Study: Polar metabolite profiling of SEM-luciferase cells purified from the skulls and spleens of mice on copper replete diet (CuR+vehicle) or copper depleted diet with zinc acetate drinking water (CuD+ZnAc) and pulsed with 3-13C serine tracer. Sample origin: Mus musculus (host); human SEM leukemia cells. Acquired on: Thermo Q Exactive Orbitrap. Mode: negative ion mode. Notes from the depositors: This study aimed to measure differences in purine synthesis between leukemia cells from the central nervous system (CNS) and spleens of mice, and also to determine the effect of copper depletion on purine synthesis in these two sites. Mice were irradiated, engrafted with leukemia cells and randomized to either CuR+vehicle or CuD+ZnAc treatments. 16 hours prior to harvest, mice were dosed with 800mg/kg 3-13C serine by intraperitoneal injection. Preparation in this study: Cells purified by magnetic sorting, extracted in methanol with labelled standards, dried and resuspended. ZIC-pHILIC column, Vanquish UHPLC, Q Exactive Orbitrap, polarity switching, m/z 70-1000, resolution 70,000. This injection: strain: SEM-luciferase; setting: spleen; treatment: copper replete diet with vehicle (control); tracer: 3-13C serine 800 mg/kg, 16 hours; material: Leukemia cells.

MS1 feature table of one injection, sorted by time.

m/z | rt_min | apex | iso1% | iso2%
258.039 | 9.35 | 2.3e6 | - | -
119.035 | 9.35 | 1.7e6 | - | -
175.018 | 9.35 | 1.3e6 | - | -
210.029 | 9.35 | 1.2e6 | - | -
164.057 | 9.35 | 1.2e6 | - | -
129.026 | 9.35 | 9.3e5 | - | -
629.063 | 9.35 | 5.6e5 | - | -
203.068 | 9.35 | 5.2e5 | - | -
84.009 | 9.35 | 3.6e5 | - | -
294.051 | 9.35 | 3.5e5 | - | -
541.086 | 9.35 | 3.5e5 | - | -
83.014 | 9.37 | 3.7e6 | - | -
112.988 | 9.37 | 2.6e6 | - | -
443.015 | 9.37 | 1.6e6 | - | -
190.036 | 9.37 | 1.2e6 | - | -
191.029 | 9.37 | 9.7e5 | - | -
343.030 | 9.37 | 9.3e5 | - | -
789.146 | 9.37 | 8.3e5 | - | -
377.018 | 9.37 | 6.7e5 | - | -
403.064 | 9.37 | 6.3e5 | - | -
364.058 | 9.37 | 5.9e5 | - | -
96.977 | 9.37 | 5.7e5 | - | -
538.084 | 9.37 | 5.0e5 | - | -
346.049 | 9.37 | 5.0e5 | - | -
201.018 | 9.37 | 4.5e5 | - | -
709.179 | 9.37 | 4.4e5 | - | -
181.015 | 9.37 | 4.1e5 | - | -
313.045 | 9.37 | 3.3e5 | - | -
215.978 | 9.37 | 3.3e5 | - | -
408.063 | 9.37 | 3.1e5 | - | -
487.023 | 9.37 | 2.8e5 | - | -
73.030 | 9.39 | 1.6e6 | - | -
609.087 | 9.39 | 1.4e6 | - | -
131.024 | 9.39 | 1.1e6 | - | -
207.052 | 9.39 | 6.3e5 | - | -
319.049 | 9.39 | 5.7e5 | - | -
584.125 | 9.39 | 5.4e5 | - | -
181.992 | 9.39 | 3.6e5 | - | -
119.024 | 9.39 | 3.5e5 | - | -
103.040 | 9.39 | 3.4e5 | - | -
128.031 | 9.39 | 2.5e5 | - | -
426.057 | 9.41 | 4.2e6 | - | -
425.005 | 9.41 | 3.0e6 | - | -
71.014 | 9.41 | 2.8e6 | - | -
130.999 | 9.41 | 1.7e6 | - | -
201.005 | 9.41 | 1.6e6 | - | -
379.030 | 9.41 | 1.6e6 | - | -
494.049 | 9.41 | 1.4e6 | - | -
217.017 | 9.41 | 1.1e6 | - | -
599.021 | 9.41 | 4.9e5 | - | -
930.114 | 9.41 | 4.9e5 | - | -
265.149 | 9.41 | 2.9e5 | - | -
89.025 | 9.43 | 3.5e6 | - | -
168.991 | 9.43 | 2.6e6 | - | -
628.060 | 9.43 | 1.9e6 | - | -
149.034 | 9.43 | 1.6e6 | - | -
820.089 | 9.43 | 1.1e6 | - | -
208.047 | 9.43 | 6.7e5 | - | -
586.994 | 9.43 | 5.8e5 | - | -
213.002 | 9.43 | 5.7e5 | - | -
345.024 | 9.43 | 5.7e5 | - | -
385.053 | 9.43 | 5.6e5 | - | -
112.041 | 9.43 | 5.4e5 | - | -
167.989 | 9.43 | 5.0e5 | - | -
486.148 | 9.43 | 3.9e5 | - | -
504.159 | 9.43 | 3.5e5 | - | -
362.043 | 9.43 | 3.2e5 | - | -
187.098 | 9.43 | 3.1e5 | - | -
423.041 | 9.45 | 1.4e6 | - | -
393.039 | 9.45 | 1.3e6 | - | -
465.067 | 9.45 | 1.2e6 | - | -
405.030 | 9.45 | 1.1e6 | - | -
191.030 | 9.45 | 9.2e5 | - | -
198.986 | 9.45 | 9.0e5 | - | -
342.077 | 9.45 | 7.3e5 | - | -
441.052 | 9.45 | 7.1e5 | - | -
100.012 | 9.45 | 6.1e5 | - | -
963.091 | 9.45 | 5.6e5 | - | -
483.078 | 9.45 | 5.4e5 | - | -
154.015 | 9.47 | 1.1e6 | - | -
253.051 | 9.47 | 1.1e6 | - | -
197.997 | 9.47 | 9.5e5 | - | -
290.089 | 9.47 | 7.1e5 | - | -
147.019 | 9.47 | 4.4e5 | - | -
332.076 | 9.47 | 4.0e5 | - | -
384.052 | 9.48 | 2.8e6 | - | -
112.988 | 9.48 | 2.5e6 | - | -
112.012 | 9.48 | 1.6e6 | - | -
322.046 | 9.48 | 1.3e6 | - | -
191.011 | 9.48 | 1.1e6 | - | -
147.024 | 9.48 | 1.0e6 | - | -
769.083 | 9.48 | 1.0e6 | - | -
774.075 | 9.48 | 7.1e5 | - | -
86.001 | 9.48 | 6.4e5 | - | -
137.036 | 9.48 | 3.7e5 | - | -
190.949 | 9.48 | 3.2e5 | - | -
144.002 | 9.48 | 3.1e5 | - | -
183.007 | 9.50 | 8.4e5 | - | -
954.129 | 9.50 | 8.2e5 | 45 | -
427.967 | 9.50 | 7.5e5 | - | -
